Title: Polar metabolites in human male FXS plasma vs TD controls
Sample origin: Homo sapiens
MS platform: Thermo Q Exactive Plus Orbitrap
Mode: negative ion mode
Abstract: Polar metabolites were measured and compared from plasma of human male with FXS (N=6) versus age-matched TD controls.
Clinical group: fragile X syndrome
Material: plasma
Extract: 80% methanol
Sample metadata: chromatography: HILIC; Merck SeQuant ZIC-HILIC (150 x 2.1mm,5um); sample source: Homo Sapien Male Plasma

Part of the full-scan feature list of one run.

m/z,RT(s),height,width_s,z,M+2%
427.966,594,2.3e5,22,-,-
233.924,595,6.2e5,84,1,-
156.943,596,5.1e5,91,-,-
78.965,596,4.0e5,20,-,-
122.975,599,1.8e5,58,-,-
189.051,599,1.7e5,13,-,-
166.017,599,1.2e5,108,-,-
96.968,600,6.8e5,16,-,-
95.013,600,8.5e4,10,-,-
98.035,600,8.3e4,7,-,-
162.959,600,7.6e4,32,-,-
167.057,600,7.0e4,46,-,-
164.115,600,6.4e4,7,-,-
93.033,601,5.4e5,22,-,-
94.976,601,2.3e5,12,-,-
94.976,603,1.6e5,20,-,-
94.991,603,1.4e5,7,-,-
172.949,603,1.1e5,10,-,-
127.039,603,7.9e4,10,-,-
307.151,603,7.6e4,13,-,-
212.937,603,7.1e4,12,-,-
78.958,604,4.1e5,13,-,-
196.062,604,2.4e5,33,-,-
158.035,604,1.6e5,9,-,-
200.093,604,1.6e5,9,-,-
204.088,604,1.5e5,36,-,-
155.035,604,1.4e5,6,-,-
94.003,604,1.3e5,16,-,-
224.094,604,1.1e5,6,-,-
170.046,604,1.0e5,9,-,-
140.045,604,1.0e5,6,-,-
172.969,604,9.7e4,6,-,-
218.068,604,9.5e4,6,-,-
151.061,604,9.4e4,9,-,-
293.136,604,9.2e4,10,-,-
135.019,604,8.7e4,7,-,-
267.100,604,8.3e4,13,-,-
187.073,604,7.9e4,6,-,-
189.041,604,7.0e4,6,-,-
269.116,604,6.8e4,36,-,-
282.111,604,6.7e4,7,-,-
108.032,604,6.4e4,6,-,-
213.984,606,1.9e5,10,-,-
172.949,606,1.1e5,16,-,-
132.029,607,8.0e4,36,-,-
213.089,609,2.8e5,29,-,-
228.089,609,2.2e5,3,-,-
230.105,609,1.6e5,3,-,-
148.062,609,1.5e5,45,-,-
242.104,609,1.4e5,3,-,-
241.084,609,1.3e5,3,-,-
165.077,609,1.3e5,30,-,-
100.984,609,1.1e5,125,-,-
226.073,609,1.1e5,26,-,-
230.068,609,1.1e5,4,-,-
229.084,609,1.0e5,7,-,-
253.084,609,1.0e5,3,-,-
223.073,609,1.0e5,6,-,-
232.084,609,9.9e4,3,-,-
227.105,609,8.6e4,29,-,-
215.056,609,8.6e4,16,-,-
252.100,609,8.1e4,7,-,-
229.072,609,7.3e4,4,-,-
154.086,609,7.2e4,19,-,-
227.068,609,7.1e4,4,-,-
76.003,609,7.0e4,7,-,-
264.100,609,6.8e4,4,-,-
170.081,609,6.5e4,10,-,-
222.078,609,6.4e4,4,-,-
74.992,610,1.7e5,12,-,-
79.956,610,6.4e4,7,-,-
94.983,612,1.3e5,10,-,-
156.951,612,8.2e4,35,-,-
303.084,612,6.4e4,12,-,-
117.054,612,6.4e4,30,-,-
104.034,613,6.9e4,10,-,-
425.081,613,5.5e5,12,1,7
159.067,616,7.6e5,37,-,-
90.008,616,7.2e5,23,-,-
108.019,616,7.0e5,22,-,-
81.044,616,6.6e5,23,-,-
107.024,616,6.4e5,23,-,-
150.066,616,6.3e5,23,-,-
82.040,616,6.3e5,22,-,-
124.050,616,5.9e5,14,-,-
162.066,616,4.9e5,23,-,-
77.968,616,4.7e5,39,-,-
137.035,616,4.5e5,39,-,-
177.077,616,3.5e5,37,-,-
190.073,616,2.9e5,39,-,-
152.046,616,2.6e5,23,-,-
150.030,616,2.6e5,7,-,-
120.019,616,2.6e5,22,-,-
111.055,616,2.4e5,7,-,-
225.089,616,2.1e5,24,-,-
199.062,616,1.6e5,14,-,-
203.093,616,1.6e5,23,-,-
176.046,616,1.6e5,24,-,-
162.078,616,1.4e5,14,-,-
137.046,616,1.2e5,19,-,-
